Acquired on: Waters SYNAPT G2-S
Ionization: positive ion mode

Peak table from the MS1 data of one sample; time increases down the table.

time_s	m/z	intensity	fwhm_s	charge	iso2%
91	250.9847	7.6e2	12	-	-
91	122.0243	7.1e2	15	-	-
91	261.9773	6.0e2	12	-	-
91	247.9985	4.3e2	15	-	-
91	113.9401	3.9e2	85	-	-
91	213.8875	3.2e2	28	-	-
91	274.9195	2.3e2	49	-	-
94	237.1159	1.5e3	20	-	-
94	306.0782	1.3e3	20	-	-
94	417.9837	5.8e2	15	-	-
94	173.9610	5.3e2	23	-	-
94	209.9415	5.1e2	61	-	-
94	279.0398	4.4e2	16	-	-
94	114.9643	3.5e2	145	-	-
94	291.8603	2.8e2	35	-	-
94	127.9555	2.7e2	36	-	-
94	290.8619	1.8e2	40	-	-
99	136.9313	6.2e2	118	-	-
99	203.0534	5.6e2	45	-	-
99	185.8836	4.4e2	28	-	-
99	192.9287	3.8e2	45	-	-
99	307.8584	3.3e2	40	-	-
99	273.8875	2.8e2	28	-	-
99	234.8621	2.5e2	36	-	-
102	189.0071	1.2e3	28	-	-
102	144.1026	1.0e3	40	-	-
102	150.9145	8.7e2	73	-	-
102	149.9066	6.7e2	56	-	-
102	216.9383	5.2e2	23	-	-
102	143.9581	1.8e2	20	-	-
107	194.1171	1.4e3	16	-	-
107	201.0727	8.1e2	12	-	-
107	161.0961	2.8e2	35	-	-
111	179.9171	1.1e3	35	-	-
111	227.8833	9.0e2	28	-	-
111	270.9077	5.8e2	48	-	-
111	159.9571	5.1e2	52	-	-
111	255.8776	4.4e2	41	-	-
111	287.9163	3.4e2	45	-	-
111	185.9263	2.7e2	52	-	-
115	119.0895	3.7e2	25	-	-
115	178.9087	3.7e2	48	-	-
115	179.9908	3.1e2	60	-	-
115	243.8993	2.0e2	20	-	-
119	185.1002	7.7e2	15	-	-
119	184.0277	6.0e2	20	-	-
122	421.2175	7.0e2	20	-	-
127	381.0786	7.0e2	28	-	-
127	305.1042	3.4e2	28	-	-
131	250.1534	1.2e3	21	-	-
131	419.2023	5.8e2	25	-	-
131	285.0975	3.9e2	32	-	-
131	110.0720	2.2e2	57	-	-
136	225.1094	1.0e3	21	-	-
136	114.0918	8.2e2	17	-	-
136	177.1117	7.3e2	33	-	-
136	405.2215	5.5e2	24	-	-
136	259.1144	5.2e2	24	-	-
136	329.2099	5.2e2	20	-	-
136	230.0988	4.3e2	25	-	-
136	123.1169	4.2e2	28	-	-
136	345.2069	3.4e2	21	-	-
136	133.0628	3.3e2	33	-	-
136	530.3102	2.9e2	37	-	-
136	140.9944	2.3e2	48	-	-
139	182.0784	8.0e2	25	-	-
139	113.9866	5.1e2	35	-	-
139	269.9169	3.3e2	50	-	-
144	213.1094	1.6e3	20	-	-
144	223.0946	8.6e2	24	-	-
144	546.2845	5.7e2	37	-	-
144	192.9307	3.5e2	24	-	-
147	171.0998	1.5e3	15	-	-
151	247.8898	4.9e2	85	-	-
151	361.2727	4.8e2	20	-	-
151	119.0892	2.4e2	113	-	-
156	251.1239	1.1e3	28	-	-
156	111.9686	7.2e2	233	-	-
156	327.1956	2.4e2	25	-	-
159	269.9080	9.2e2	40	-	-
159	761.3451	4.0e2	25	-	-
159	230.8889	2.8e2	48	-	-
164	241.8837	5.0e2	88	-	-
164	102.9546	4.2e2	77	-	-
164	193.0836	2.5e2	53	-	-
167	120.0810	3.8e2	56	-	-
167	405.2211	3.8e2	28	-	-
172	138.9891	5.6e2	73	-	-
172	191.9311	5.0e2	53	-	-
176	213.9215	6.6e2	100	-	-
176	215.8889	4.0e2	43	-	-
176	263.9022	2.7e2	43	-	-
176	484.1149	2.7e2	32	-	-
176	105.9537	1.8e2	40	-	-
179	308.0859	6.0e2	56	-	-
179	166.9590	5.0e2	88	-	-
179	177.1269	3.6e2	76	-	-
179	140.9606	3.1e2	88	-	-
179	288.9209	2.6e2	32	-	-
179	243.8977	2.5e2	45	-	-
184	207.0989	1.2e3	28	-	-
184	230.0932	3.3e2	41	-	-
184	178.9078	2.7e2	40	-	-
184	806.5607	2.5e2	48	-	-
184	653.8310	2.4e2	32	-	-
184	292.8575	2.2e2	112	-	-
187	427.5978	1.2e3	16	-	-
187	267.1689	7.7e2	28	-	-
187	270.9095	6.4e2	32	-	-
187	103.9560	4.3e2	108	-	-
187	320.9528	2.3e2	28	-	-
187	132.9539	1.9e2	28	-	-
192	142.9661	9.3e2	126	-	-
192	223.9064	8.3e2	208	-	-
192	209.9388	6.7e2	56	-	-
192	133.0766	3.0e2	60	-	-
192	127.9791	2.2e2	61	-	-
192	427.9296	1.9e2	32	-	-
196	114.9712	1.3e3	302	-	-
196	320.6988	5.2e2	23	-	-
196	213.8887	4.7e2	81	-	-
196	217.8596	3.4e2	80	-	-
196	185.8846	3.0e2	48	-	-
196	219.8966	2.6e2	68	-	-
200	242.8910	5.0e2	88	-	-
200	108.9616	3.5e2	149	-	-
200	455.0910	2.0e2	45	-	-
200	189.9437	1.9e2	20	-	-
204	177.9013	3.9e2	188	-	-
204	192.9347	3.9e2	28	-	-
204	213.9242	2.9e2	28	-	-
204	158.0023	2.3e2	52	-	-
204	258.8868	2.3e2	89	-	-
204	124.0874	1.6e2	23	-	-
207	271.1512	5.1e2	28	-	-
207	140.9936	3.8e2	61	-	-
207	262.8557	3.7e2	28	-	-
207	391.7430	3.6e2	48	-	-
207	253.1062	2.6e2	23	-	-
212	110.9763	1.0e3	12	-	-
212	125.9862	9.7e2	222	-	-
212	138.9703	6.9e2	20	-	-
212	287.1445	2.6e2	45	-	-
212	768.5535	2.4e2	96	-	-
212	199.9404	2.2e2	48	-	-
212	145.1036	1.8e2	32	-	-
215	130.0654	1.0e3	20	-	-
215	391.2280	5.4e2	20	-	-
215	365.1044	3.8e2	81	-	-
215	119.9566	2.4e2	25	-	-
215	182.9349	1.6e2	32	-	-
220	243.1186	6.6e2	16	-	-
220	209.9418	6.3e2	48	-	-
220	291.8590	4.4e2	60	-	-
220	241.8836	4.2e2	112	-	-
220	149.9271	3.6e2	144	-	-
220	220.9335	2.6e2	44	-	-
220	128.9714	2.6e2	160	-	-
220	235.0941	2.4e2	56	-	-
220	221.1146	2.3e2	112	-	-
224	138.9638	5.3e2	93	-	-
224	133.0650	4.1e2	23	-	-
224	173.9310	3.0e2	51	-	-
224	168.9252	2.5e2	32	-	-
224	248.9050	2.4e2	84	-	-
224	169.9142	1.9e2	48	-	-
224	124.9764	1.5e2	36	-	-
224	769.5547	1.5e2	36	-	-
228	214.9170	5.9e2	56	-	-
228	251.8985	4.2e2	56	-	-
228	142.9881	3.2e2	28	-	-
228	104.1074	2.7e2	76	-	-
228	288.8641	2.6e2	64	-	-
228	121.9576	2.2e2	43	-	-
228	221.1616	2.2e2	124	-	-
228	178.1230	2.2e2	45	-	-
228	308.8669	2.0e2	23	-	-
228	253.1413	1.7e2	45	-	-
232	196.9116	9.0e2	36	-	-
232	266.9145	6.2e2	164	-	-
232	280.0950	2.8e2	68	-	-
232	128.9518	1.6e2	61	-	-
235	116.9754	4.1e2	92	-	-
235	169.9322	3.3e2	120	-	-
235	255.8786	3.2e2	41	-	-
235	101.9640	2.9e2	97	-	-
235	287.9130	2.5e2	40	-	-
235	130.0077	2.2e2	56	-	-
240	250.9536	4.4e2	262	-	-
240	220.1147	4.3e2	33	-	-
240	282.2212	4.0e2	84	-	-
240	234.8621	3.7e2	51	-	-
240	570.2776	3.3e2	72	-	-
240	367.8280	3.1e2	148	-	-
240	127.9745	2.6e2	56	-	-
240	226.1578	2.5e2	43	-	-
240	218.8650	1.9e2	76	-	-
243	222.9584	6.2e2	168	-	-
243	118.0651	6.0e2	23	-	-
243	220.1118	4.3e2	164	-	-
243	206.9480	4.1e2	56	-	-
243	152.9234	2.8e2	31	-	-
243	123.1174	2.0e2	28	-	-
248	275.8887	4.4e2	112	-	-
248	285.8794	2.6e2	64	-	-
248	249.1092	2.0e2	41	-	-
248	115.9797	2.0e2	28	-	-
248	195.1219	1.8e2	33	-	-
252	286.9199	1.3e3	185	-	-
252	149.9067	8.9e2	157	-	-
252	138.9883	7.6e2	96	-	-
252	310.9383	2.7e2	33	-	-
256	227.8829	7.6e2	205	-	-
256	209.9438	5.7e2	33	-	-
256	124.0872	1.9e2	36	-	-
256	269.1353	1.7e2	25	-	-
256	229.8589	1.4e2	31	-	-
260	755.6149	1.4e3	15	-	-
260	755.3675	1.1e3	15	-	-
260	270.9084	6.9e2	79	-	-
260	246.8934	6.7e2	76	-	-
260	237.9397	4.0e2	96	-	-
260	144.9820	2.6e2	155	-	-
260	365.1020	2.6e2	71	-	-
260	219.9353	2.5e2	36	-	-
260	193.9275	2.5e2	31	-	-
260	159.9597	2.5e2	44	-	-
260	199.9432	2.2e2	88	-	-
260	317.8528	2.1e2	51	-	-
260	181.9861	2.0e2	16	-	-
260	217.8933	1.8e2	41	-	-
263	124.9560	7.8e2	56	-	-
263	201.8868	4.6e2	213	-	-
263	310.9341	2.9e2	31	-	-
263	189.9433	2.4e2	107	-	-
268	269.9102	1.4e3	220	-	-
268	257.1352	1.2e3	28	-	-
268	307.8596	6.1e2	132	-	-
268	127.9791	3.7e2	36	-	-
268	110.9614	3.3e2	140	-	-
268	116.9717	3.1e2	92	-	-
268	179.1069	2.9e2	48	-	-
268	251.9068	2.1e2	21	-	-
272	263.9029	3.6e2	60	-	-
272	479.2814	2.5e2	28	-	-
272	297.8723	2.4e2	89	-	-
272	110.9759	2.0e2	68	-	-
272	158.0966	1.8e2	25	-	-
276	188.9371	6.2e2	201	-	-
276	307.0830	6.1e2	16	-	-
276	144.1018	5.5e2	99	-	-
276	126.9602	3.6e2	59	-	-
276	119.0889	3.2e2	68	-	-
276	782.5613	1.6e2	28	-	-
280	102.0131	7.6e2	217	-	-
280	135.9917	7.5e2	44	-	-
280	301.0740	6.2e2	36	-	-
280	402.8024	2.7e2	56	-	-
280	273.8879	2.2e2	64	-	-
280	201.0733	2.1e2	48	-	-
280	115.9403	1.9e2	40	-	-
280	172.8632	1.8e2	112	-	-
280	280.9828	1.6e2	36	-	-
284	290.8572	1.5e3	221	-	-
284	142.9663	1.3e3	222	-	-
284	197.9160	7.7e2	56	-	-
284	196.9133	7.4e2	23	-	-
284	110.0089	3.4e2	132	-	-
284	252.8981	3.0e2	59	-	-
284	255.1214	2.7e2	40	-	-
284	411.7566	2.7e2	28	-	-
284	138.9723	2.6e2	33	-	-
284	310.9374	2.4e2	33	-	-
284	288.8586	2.1e2	20	-	-
284	115.9785	2.1e2	56	-	-
284	125.9714	1.7e2	20	-	-
288	172.9765	9.0e2	238	-	-
288	197.9090	5.7e2	165	-	-
288	287.9179	4.8e2	76	-	-
288	215.8885	4.3e2	99	-	-
288	270.9128	3.6e2	23	-	-
288	143.9589	3.3e2	132	-	-
288	168.9254	2.4e2	20	-	-
288	207.9851	2.4e2	101	-	-
288	357.8351	2.3e2	23	-	-
288	131.9711	2.1e2	41	-	-
288	311.8392	2.1e2	36	-	-
288	238.9349	2.0e2	56	-	-
291	279.8636	5.3e2	177	-	-
291	173.9299	4.4e2	69	-	-
291	109.9695	3.2e2	76	-	-
291	140.9936	3.1e2	63	-	-
291	190.9510	2.9e2	36	-	-
291	308.8691	2.4e2	68	-	-
291	363.8612	2.0e2	61	-	-
291	311.9319	2.0e2	51	-	-
291	113.9400	1.9e2	44	-	-
291	484.1147	1.8e2	20	-	-
291	375.8525	1.8e2	64	-	-
291	116.9512	1.4e2	36	-	-
296	270.9060	6.6e2	64	-	-
296	137.9647	4.1e2	73	-	-
296	159.1168	2.1e2	28	-	-
300	177.1260	7.1e2	25	-	-
300	237.9351	6.0e2	41	-	-
300	156.9640	3.0e2	97	-	-
300	125.9744	2.2e2	53	-	-
300	329.8447	1.6e2	56	-	-
304	156.8900	9.6e2	254	-	-
304	385.8414	3.7e2	40	-	-
304	210.9284	2.6e2	56	-	-
304	258.8857	2.5e2	92	-	-
304	618.2802	1.9e2	31	-	-
304	181.9864	1.8e2	56	-	-
308	291.8573	5.8e2	48	-	-
308	174.9361	2.4e2	59	-	-
308	301.1388	1.7e2	53	-	-
312	309.9357	1.4e3	213	-	-
312	138.9905	7.3e2	185	-	-
312	101.9402	5.5e2	185	-	-
312	357.8404	4.5e2	53	-	-
312	262.8564	4.4e2	100	-	-
312	230.8898	3.4e2	72	-	-
312	234.8614	3.1e2	28	-	-
312	152.9232	2.9e2	31	-	-
312	219.8966	2.7e2	104	-	-
312	282.2185	2.5e2	72	-	-
312	303.8814	2.3e2	31	-	-
312	389.8104	2.3e2	36	-	-
312	445.8019	1.7e2	59	-	-
312	192.9139	1.2e2	36	-	-
312	260.8638	1.1e2	31	-	-
316	161.0957	1.0e3	20	-	-
316	133.0646	8.0e2	16	-	-
316	243.8984	3.2e2	36	-	-
316	149.0238	3.2e2	92	-	-
316	255.8772	2.7e2	56	-	-
316	263.9009	2.5e2	28	-	-
316	207.0972	2.4e2	28	-	-
316	225.9130	2.2e2	48	-	-
316	165.9210	2.2e2	36	-	-
316	407.8224	1.5e2	40	-	-
319	184.8850	1.2e3	237	-	-
319	193.9162	7.0e2	129	-	-
319	209.9391	6.4e2	51	-	-
319	196.8855	3.7e2	48	-	-
319	216.9304	3.2e2	28	-	-
319	234.9401	3.2e2	53	-	-
319	141.0713	2.2e2	77	-	-
319	182.9329	2.0e2	40	-	-
319	207.9335	1.6e2	20	-	-
324	219.9262	2.9e2	44	-	-
324	130.0081	2.0e2	33	-	-
324	243.8891	1.9e2	44	-	-
324	104.0090	1.8e2	28	-	-
328	288.9190	5.2e2	124	-	-
328	331.8839	3.8e2	71	-	-
328	159.9595	3.3e2	28	-	-
328	168.9188	3.3e2	89	-	-
328	192.9239	3.2e2	44	-	-
328	104.9557	1.7e2	56	-	-
332	429.2384	4.0e2	53	-	-
332	365.1076	2.6e2	40	-	-
332	193.9473	2.4e2	16	-	-
332	104.1075	2.2e2	48	-	-
332	273.8543	2.1e2	28	-	-
332	121.9573	1.9e2	81	-	-
336	755.1135	1.5e3	12	2	-
336	173.0784	9.3e2	98	-	-
336	192.9313	6.1e2	28	-	-
336	191.9315	5.8e2	36	-	-
336	247.8920	5.4e2	92	-	-
336	168.9162	4.7e2	32	-	-
336	101.9648	4.2e2	64	-	-
336	174.1276	4.0e2	33	-	-
336	144.9917	2.5e2	59	-	-
336	105.9628	1.8e2	35	-	-
340	196.9125	9.4e2	51	-	-
340	219.9298	4.0e2	89	-	-
340	174.9380	2.5e2	25	-	-
340	138.9828	2.4e2	51	-	-
344	554.2724	1.2e3	20	-	-
344	242.8915	4.1e2	51	-	-
347	331.2073	1.4e3	20	-	-
347	755.3652	1.4e3	17	-	-
347	714.6991	1.1e3	17	-	-
347	460.2507	7.6e2	28	-	-
347	291.8607	5.1e2	129	-	-
347	140.9900	4.6e2	43	-	-
347	241.8811	2.9e2	25	-	-
352	223.9073	6.5e2	33	-	-
356	193.1319	3.8e2	80	-	-
360	715.1977	1.0e3	21	-	-
360	215.1260	6.3e2	25	-	-
369	273.1655	7.8e2	42	-	-
372	828.4950	1.0e3	20	-	-
376	596.2950	1.6e3	17	-	-
381	816.5317	1.3e3	29	-	-
381	830.5029	1.2e3	21	-	-
381	780.0496	1.1e3	17	-	-
